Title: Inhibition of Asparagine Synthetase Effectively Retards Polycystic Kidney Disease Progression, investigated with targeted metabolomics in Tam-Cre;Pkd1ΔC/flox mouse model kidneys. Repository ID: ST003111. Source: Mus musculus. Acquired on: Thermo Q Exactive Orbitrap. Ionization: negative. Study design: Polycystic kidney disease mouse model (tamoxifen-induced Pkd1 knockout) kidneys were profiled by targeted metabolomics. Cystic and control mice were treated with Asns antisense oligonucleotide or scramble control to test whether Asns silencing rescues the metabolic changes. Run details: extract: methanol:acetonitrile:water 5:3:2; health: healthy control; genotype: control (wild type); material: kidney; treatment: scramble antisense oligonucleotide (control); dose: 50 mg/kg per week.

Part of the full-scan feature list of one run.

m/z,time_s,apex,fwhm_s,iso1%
173.009,37,1.3e6,3,-
242.991,37,1.3e6,2,-
445.017,37,1.3e6,2,-
249.055,37,1.2e6,2,-
161.046,37,1.2e6,2,-
254.951,37,1.2e6,2,-
208.986,37,1.0e6,2,-
186.046,37,1.0e6,2,-
280.036,37,9.5e5,2,-
211.001,37,8.1e5,2,-
302.136,37,8.0e5,1,-
119.035,37,7.8e5,2,-
237.989,37,7.8e5,2,-
89.024,37,9.1e7,1,0
347.040,37,1.7e7,1,10
128.035,37,9.8e6,2,4
382.550,37,9.3e6,1,4
168.043,37,5.1e6,2,5
140.012,37,5.0e6,2,2
218.035,37,4.6e6,1,4
78.919,37,3.9e6,1,-
404.053,37,3.4e6,2,13
136.892,37,3.0e6,2,-
766.108,37,2.8e6,1,30
187.072,37,2.6e6,1,-
282.065,37,2.1e6,2,10
388.001,37,1.6e6,1,-
87.009,37,1.4e6,2,-
152.002,37,1.1e6,1,-
318.042,37,9.1e5,1,-
654.124,37,9.1e5,1,35
173.057,37,8.9e5,2,-
306.076,37,1.4e8,2,11
338.066,37,2.5e6,2,10
90.028,37,2.4e6,2,-
383.052,37,2.0e6,1,-
489.143,37,1.8e6,2,17
304.061,37,1.6e6,2,-
386.003,37,1.3e6,1,-
307.074,37,1.2e6,2,-
272.089,37,1.0e6,2,-
135.895,37,8.0e5,4,-
613.160,38,1.9e6,1,21
103.040,38,1.7e6,2,-
228.064,38,1.3e6,2,7
167.021,38,3.0e6,1,-
664.118,38,2.5e6,1,22
166.018,38,1.2e6,1,-
521.132,38,9.7e5,1,-
214.049,38,1.9e7,2,5
215.033,38,8.6e6,2,7
292.072,38,4.6e6,1,8
431.091,38,3.3e6,1,9
254.982,38,2.8e6,1,-
145.062,38,2.6e6,1,-
354.072,38,9.1e5,2,-
260.125,38,7.8e5,1,-
179.056,39,1.3e7,2,7
239.077,39,1.0e7,2,9
225.062,39,7.2e6,2,7
471.151,39,2.2e6,1,14
339.063,39,1.3e6,1,-
254.088,39,1.3e6,2,-
104.035,39,9.9e5,1,-
316.117,39,3.2e7,2,11
381.110,39,3.1e7,1,10
302.101,39,2.4e7,2,9
242.080,39,1.6e7,2,7
74.025,39,4.4e6,2,2
638.213,39,3.9e6,1,23
506.125,39,3.2e6,1,15
331.128,39,2.8e6,2,13
763.228,39,2.2e6,1,21
559.204,39,1.9e6,1,19
631.140,39,1.8e6,1,12
402.165,39,1.6e6,1,-
345.143,39,1.5e6,2,15
320.092,39,1.3e6,1,-
895.316,39,8.3e5,1,-
124.007,39,7.0e7,1,2
346.056,39,4.6e7,1,11
471.070,39,8.2e6,1,14
249.022,39,5.7e6,2,4
145.062,39,5.7e6,1,7
603.159,39,3.9e6,1,23
145.963,39,2.6e6,39,-
573.220,39,2.1e6,1,18
728.174,39,1.7e6,1,-
130.051,39,1.4e6,1,-
165.019,39,1.4e6,1,-
108.012,39,1.2e6,1,-
365.115,39,8.5e5,2,-
347.053,39,8.3e5,1,-
662.102,40,1.3e7,1,23
181.072,40,5.2e6,2,6
217.048,40,2.4e6,1,-
540.054,40,2.3e6,1,13
787.116,40,2.2e6,1,-
919.205,40,1.9e6,1,-
304.071,40,1.6e6,1,11
306.086,40,9.7e5,1,-
219.045,40,7.7e5,1,-
119.035,40,7.6e5,2,-
124.007,40,3.7e7,1,4
88.040,40,5.4e6,2,2
162.023,40,2.6e6,1,-
120.012,40,9.2e5,1,-
132.012,40,1.4e7,1,-
130.062,40,3.0e6,1,-
387.165,40,2.6e6,1,-
271.004,40,1.3e6,1,-
83.025,40,9.7e5,4,-
154.062,40,2.4e6,1,-
157.037,40,1.8e6,1,-
293.049,40,1.1e6,1,-
214.016,40,9.3e5,1,-
398.120,40,9.1e5,2,-
112.986,41,5.8e7,1,2
248.960,41,1.2e7,1,-
68.996,41,1.1e7,1,-
218.103,41,2.5e6,1,-
189.034,41,1.9e6,1,-
141.017,41,2.8e7,1,8
243.062,41,1.1e7,1,-
267.073,41,7.6e6,1,-
130.087,41,5.8e6,1,-
135.031,41,4.4e6,1,-
326.111,41,3.9e6,1,11
180.067,41,3.5e6,1,-
116.072,41,3.2e6,1,-
128.035,41,3.2e6,1,-
312.095,41,3.0e6,1,-
212.090,41,2.8e6,1,-
194.989,41,2.8e6,1,-
111.020,41,2.8e6,1,-
198.075,41,2.6e6,1,-
173.009,41,2.5e6,1,-
99.009,41,2.0e6,1,-
172.991,41,1.9e6,1,-
242.065,41,1.6e6,1,-
187.098,41,1.6e6,1,-
266.089,41,1.5e6,1,-
129.019,41,1.4e6,1,-
228.049,41,1.3e6,1,-
440.739,41,1.2e6,1,-
661.613,41,1.2e6,1,52
134.047,41,1.2e6,2,-
160.062,41,1.2e6,1,-
289.068,41,1.2e6,1,-
205.035,41,1.1e6,1,-
376.870,41,1.1e6,1,-
259.130,41,1.1e6,1,-
180.973,41,1.1e6,1,-
158.082,41,9.6e5,1,-
144.067,41,9.2e5,1,-
383.114,41,9.1e5,1,-
188.093,41,9.0e5,1,-
184.059,41,8.3e5,1,-
127.001,41,1.8e7,1,3
164.072,41,9.5e5,2,10
358.995,41,2.1e6,2,8
440.998,41,1.7e6,2,14
305.023,42,1.6e7,4,8
387.026,42,1.1e7,3,11
291.007,42,8.0e6,4,7
373.010,42,6.7e6,2,10
469.029,42,6.1e6,2,12
455.014,42,3.9e6,2,14
551.032,42,3.5e6,2,15
209.004,42,3.2e6,6,6
537.017,42,3.0e6,2,15
276.992,42,2.0e6,3,7
619.020,42,1.9e6,2,14
633.035,42,1.8e6,2,18
206.010,42,1.3e6,3,-
523.001,42,1.2e6,2,-
701.023,42,1.0e6,1,21
715.039,42,9.5e5,1,28
605.004,42,7.8e5,2,-
141.017,42,5.9e7,4,4
127.001,42,2.0e7,4,3
223.020,42,8.5e6,3,6
552.991,42,2.2e6,4,18
634.994,42,1.5e6,3,20
716.997,42,1.1e6,2,16
731.013,42,1.0e6,2,19
470.988,42,2.5e6,6,12
649.009,42,1.8e6,2,16
388.984,43,3.0e6,6,12
567.006,43,2.8e6,5,15
142.975,43,1.6e6,1,5
664.983,43,1.1e6,5,20
650.968,43,9.9e5,5,17
538.975,43,9.7e5,3,14
456.972,43,9.1e5,5,-
403.000,43,5.6e6,6,-
485.003,43,3.6e6,6,14
145.963,43,2.2e6,8,-
568.965,43,1.3e6,5,-
374.969,43,9.3e5,5,10
306.981,44,2.4e6,6,-
500.977,44,2.1e6,5,-
404.958,44,1.3e6,5,-
142.975,44,1.9e6,2,-
127.001,45,1.6e7,1,-
142.975,45,1.9e6,1,-
99.006,46,1.2e6,4,-
223.020,46,7.0e6,4,-
320.997,46,5.6e6,5,-
418.974,46,2.5e6,5,12
582.980,46,1.8e6,5,-
486.961,46,1.4e6,5,-
336.971,46,1.4e6,5,12
263.013,46,8.7e5,4,-
598.954,46,8.3e5,5,-
181.009,46,8.0e5,6,8
360.989,46,7.7e5,4,-
127.001,46,1.6e7,2,-
112.986,46,2.0e6,2,-
238.994,46,1.5e6,5,8
99.006,46,1.1e6,1,-
156.991,47,7.4e6,6,-
142.975,47,2.1e6,3,-
141.017,47,2.3e7,1,-
116.929,50,9.4e5,1,-
130.087,52,1.7e6,1,6
243.062,52,1.5e6,1,10
151.026,52,1.1e6,2,5
135.031,52,7.6e5,1,6
116.929,53,1.1e6,3,-
83.025,54,8.8e5,5,-
234.976,54,8.3e5,6,6
145.963,55,2.0e6,10,-
83.025,56,8.7e5,2,-
116.929,56,1.3e6,3,-
83.025,59,8.7e5,2,-
83.025,60,9.3e5,4,-
267.074,60,7.6e5,2,9
116.929,61,1.2e6,1,-
116.929,63,1.4e6,2,-
83.025,63,1.0e6,4,-
83.025,64,1.0e6,2,-
116.929,65,1.4e6,4,-
234.976,66,8.8e5,19,-
83.025,67,9.4e5,1,-
116.929,68,1.3e6,2,-
83.025,68,1.0e6,3,4
116.929,71,1.3e6,6,-
83.025,71,1.0e6,1,-
145.963,72,1.9e6,12,-
83.025,72,9.6e5,2,-
83.025,74,9.3e5,2,-
83.025,77,9.4e5,6,-
234.976,78,7.6e5,3,-
116.929,78,1.4e6,5,-
83.025,80,8.8e5,1,-
83.025,82,8.5e5,3,-
83.025,82,8.9e5,1,-
83.025,86,9.4e5,4,-
116.929,87,1.3e6,3,-
83.025,88,8.8e5,1,-
116.929,90,1.3e6,3,-
83.025,91,8.2e5,2,-
116.929,93,1.3e6,1,-
116.929,93,1.3e6,1,-
83.025,94,8.5e5,4,-
83.025,95,8.6e5,4,-
116.929,97,1.3e6,3,-
83.025,101,8.0e5,4,-
83.025,103,8.7e5,2,-
83.025,104,9.3e5,2,-
116.929,105,1.5e6,1,-
83.025,105,9.2e5,4,-
203.083,105,2.6e6,1,11
172.098,105,1.0e6,1,8
212.002,106,1.6e6,1,8
234.976,106,7.7e5,10,-
204.067,106,8.3e5,1,-
297.098,106,8.2e5,1,15
216.124,107,1.2e6,1,-
178.067,107,9.3e5,2,-
185.075,107,1.9e6,2,16
192.083,108,1.6e6,2,17
342.088,108,1.5e6,1,11
221.082,108,1.2e6,1,16
356.103,108,1.1e6,1,14
199.090,108,9.5e5,1,17
321.044,108,2.9e6,1,14
201.023,108,1.4e6,1,12
244.155,108,9.4e5,1,13
241.072,108,1.2e6,1,28
514.284,109,1.4e6,1,28
248.080,109,8.9e6,1,25
497.167,109,1.0e6,1,25
171.103,109,9.0e5,4,11
249.078,109,7.6e5,1,20
502.838,110,3.7e6,1,11
488.822,110,3.3e6,1,10
500.840,110,1.2e6,1,11
480.791,110,1.2e6,1,-
506.834,110,1.1e6,1,12
478.794,110,1.1e6,1,8
486.824,110,1.1e6,1,8
255.088,110,9.7e5,1,26
492.818,110,8.6e5,1,-
569.333,110,8.1e5,1,36
525.665,110,2.2e6,1,46
537.665,110,8.8e5,1,42
513.665,110,1.6e6,1,40
228.161,110,1.2e6,1,14
299.044,111,2.0e6,4,5
116.929,111,5.2e6,2,-
501.665,111,1.0e6,1,46
385.223,111,1.5e6,1,21
514.673,111,9.7e5,2,52
141.017,111,9.5e5,21,7
297.134,111,8.9e5,2,18
315.181,112,1.1e6,1,17
286.083,112,7.7e5,5,-
239.078,112,2.2e7,5,7
285.083,112,8.9e6,5,8
275.054,112,2.0e6,5,7
299.099,112,8.5e6,5,7
240.077,112,2.3e6,5,12
339.003,112,1.6e6,4,-
141.017,112,9.2e5,1,-
141.017,113,9.5e5,10,-
243.160,114,9.2e5,1,14
242.176,114,1.4e7,2,13
578.346,114,4.9e6,2,29
564.331,114,3.6e6,2,27
517.269,115,1.0e6,1,26
277.184,115,3.0e7,2,15
619.289,115,5.5e6,2,33
643.289,115,2.7e6,2,37
244.138,115,1.6e6,3,13
595.289,115,8.5e5,1,38
265.148,116,4.7e7,1,12
297.153,116,1.5e7,2,18
221.121,116,1.3e7,7,10
207.106,116,2.4e6,11,-
544.268,116,1.5e6,1,23
275.169,116,9.1e5,2,17
291.200,117,2.9e7,2,15
621.305,117,1.2e6,2,30
145.963,117,2.3e6,37,-
571.289,117,1.5e6,1,26
555.273,117,1.2e6,1,34
582.378,117,1.0e6,3,31
311.169,117,3.9e7,2,18
279.164,117,1.8e6,1,12
151.040,117,1.6e6,1,11
507.273,117,1.0e6,2,32
309.174,117,7.5e6,1,16
462.299,118,1.0e6,2,25
446.258,118,8.1e5,2,23
305.216,118,1.2e7,2,17
222.121,118,8.4e5,9,-
353.200,118,4.4e6,1,16
325.184,119,3.4e7,1,20
293.179,119,1.1e7,1,16
397.227,119,2.6e6,1,18
421.227,119,1.8e6,1,23
221.121,119,1.1e7,4,-
441.253,119,1.3e6,1,23
319.231,120,3.4e6,2,18
213.150,120,1.2e6,2,12
540.331,120,3.5e6,2,29
339.200,120,1.8e7,2,21
599.320,120,9.4e6,1,29
554.346,120,7.0e6,2,25
461.249,120,3.5e6,1,53
337.206,120,3.1e6,1,16
524.299,121,2.6e6,2,26
474.257,121,8.5e5,2,51
473.283,121,1.8e6,1,24
844.608,121,7.6e5,14,55
165.056,121,7.6e5,1,-
462.257,121,1.9e6,2,56
381.232,121,1.8e6,1,25
293.176,121,1.4e6,2,-
343.213,121,1.0e6,2,17
425.258,122,1.1e6,1,21
321.211,122,1.1e6,1,-
475.265,122,9.7e5,2,50
430.242,122,2.1e6,1,30
816.576,122,1.6e6,20,-
428.248,122,7.8e5,1,29
738.508,123,9.4e5,21,-
802.560,123,8.9e5,21,-
461.249,123,8.8e5,2,61
406.242,123,3.6e6,1,22
382.242,123,1.4e6,2,22
580.362,123,2.1e6,2,31
566.346,123,1.1e6,2,25
401.302,123,9.7e5,2,22
179.071,124,3.8e6,2,12
143.108,125,3.5e6,2,7
145.963,125,2.3e6,5,-
480.309,125,8.8e5,3,24
